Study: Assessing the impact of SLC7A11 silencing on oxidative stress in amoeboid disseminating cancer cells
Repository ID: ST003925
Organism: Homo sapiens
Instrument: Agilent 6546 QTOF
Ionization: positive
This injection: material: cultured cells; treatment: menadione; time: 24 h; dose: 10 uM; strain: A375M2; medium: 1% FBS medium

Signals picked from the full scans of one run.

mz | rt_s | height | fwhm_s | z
323.157 | 1097 | 2.5e4 | 6 | 1
339.175 | 1097 | 1.9e4 | 17 | -
568.335 | 1097 | 1.2e4 | 7 | -
189.014 | 1097 | 5.6e3 | 67 | -
590.318 | 1098 | 1.5e4 | 8 | 1
599.233 | 1098 | 1.0e4 | 6 | 1
372.363 | 1099 | 1.1e4 | 41 | -
282.277 | 1100 | 2.0e4 | 32 | -
806.547 | 1100 | 2.0e4 | 62 | 1
167.032 | 1100 | 1.9e4 | 73 | 1
407.164 | 1100 | 1.4e4 | 6 | -
357.181 | 1100 | 1.2e4 | 7 | 1
481.251 | 1101 | 1.7e4 | 82 | -
436.339 | 1101 | 9.9e3 | 19 | 1
673.205 | 1101 | 6.0e3 | 6 | -
312.360 | 1102 | 3.4e4 | 6 | 1
548.271 | 1102 | 1.8e4 | 8 | 1
526.288 | 1102 | 1.5e4 | 8 | 1
456.318 | 1102 | 9.2e3 | 58 | -
570.251 | 1102 | 7.5e3 | 6 | 1
502.323 | 1103 | 1.1e4 | 41 | 1
381.143 | 1103 | 7.1e3 | 6 | 1
533.361 | 1103 | 6.8e3 | 14 | -
365.190 | 1104 | 8.0e3 | 7 | -
389.169 | 1104 | 6.1e3 | 8 | 1
301.151 | 1104 | 5.9e3 | 10 | -
428.370 | 1105 | 2.0e4 | 6 | -
423.196 | 1106 | 2.9e4 | 11 | 1
544.335 | 1106 | 2.3e4 | 8 | 1
411.355 | 1106 | 2.2e4 | 6 | 1
372.344 | 1106 | 1.6e4 | 6 | 1
480.341 | 1106 | 1.1e4 | 31 | 1
1068.787 | 1106 | 8.5e3 | 35 | -
566.317 | 1107 | 3.3e4 | 7 | 1
434.336 | 1107 | 1.3e4 | 64 | 1
653.356 | 1107 | 1.2e4 | 6 | 1
539.242 | 1107 | 6.7e3 | 6 | 1
426.355 | 1107 | 6.4e3 | 6 | -
508.371 | 1107 | 6.3e3 | 36 | -
433.337 | 1107 | 6.2e3 | 6 | -
104.106 | 1108 | 2.0e4 | 37 | -
771.452 | 1108 | 1.8e4 | 7 | 1
895.579 | 1108 | 1.1e4 | 6 | 1
530.354 | 1108 | 6.2e3 | 37 | -
749.469 | 1108 | 6.0e3 | 6 | 1
397.155 | 1109 | 8.3e3 | 6 | -
184.071 | 1109 | 6.6e3 | 43 | -
542.316 | 1110 | 6.7e3 | 10 | 1
520.334 | 1110 | 5.5e3 | 8 | -
223.110 | 1111 | 9.8e3 | 7 | -
542.320 | 1111 | 6.8e3 | 7 | 1
184.204 | 1112 | 2.5e4 | 5 | -
524.271 | 1112 | 2.5e4 | 7 | 1
326.657 | 1112 | 7.0e3 | 3 | -
609.331 | 1113 | 2.6e4 | 7 | 1
502.289 | 1113 | 2.2e4 | 6 | 1
345.182 | 1113 | 1.7e4 | 6 | 1
590.317 | 1113 | 1.2e4 | 7 | 1
546.253 | 1113 | 1.2e4 | 7 | -
568.335 | 1113 | 8.7e3 | 7 | -
298.344 | 1115 | 3.6e4 | 8 | 1
495.216 | 1115 | 6.2e3 | 6 | -
556.372 | 1116 | 5.9e3 | 5 | -
353.133 | 1117 | 1.1e4 | 6 | -
436.339 | 1117 | 1.1e4 | 25 | -
387.286 | 1117 | 9.1e3 | 8 | 1
260.072 | 1117 | 6.3e3 | 7 | -
528.304 | 1118 | 3.3e4 | 6 | 1
572.268 | 1118 | 1.6e4 | 7 | 1
416.272 | 1118 | 1.4e4 | 77 | -
599.233 | 1118 | 7.8e3 | 6 | 1
927.722 | 1118 | 7.3e3 | 12 | -
305.282 | 1118 | 5.5e3 | 21 | -
105.953 | 1119 | 6.4e3 | 41 | -
573.167 | 1119 | 6.0e3 | 7 | -
479.200 | 1120 | 8.5e3 | 5 | 1
209.152 | 1121 | 1.1e4 | 7 | 1
416.370 | 1121 | 8.8e3 | 8 | 1
431.294 | 1121 | 7.0e3 | 8 | -
737.498 | 1121 | 5.7e3 | 9 | -
695.452 | 1122 | 5.7e3 | 8 | 1
440.406 | 1123 | 1.9e4 | 5 | 1
387.268 | 1123 | 6.4e3 | 7 | -
943.656 | 1125 | 1.9e4 | 106 | 1
651.423 | 1125 | 1.0e4 | 7 | 1
566.317 | 1126 | 1.4e4 | 8 | 1
544.335 | 1126 | 1.1e4 | 9 | 1
381.143 | 1128 | 1.4e4 | 7 | 1
333.312 | 1128 | 6.3e3 | 42 | -
602.443 | 1128 | 5.8e3 | 6 | 1
773.396 | 1129 | 3.0e4 | 6 | 1
383.122 | 1129 | 2.8e4 | 6 | 1
879.514 | 1129 | 2.6e4 | 7 | 1
897.523 | 1129 | 1.3e4 | 7 | 1
607.397 | 1129 | 9.4e3 | 8 | 1
358.347 | 1129 | 5.6e3 | 33 | -
381.086 | 1130 | 1.5e4 | 6 | 1
247.071 | 1130 | 1.4e4 | 6 | -
755.386 | 1130 | 1.1e4 | 6 | 1
105.032 | 1130 | 8.7e3 | 6 | -
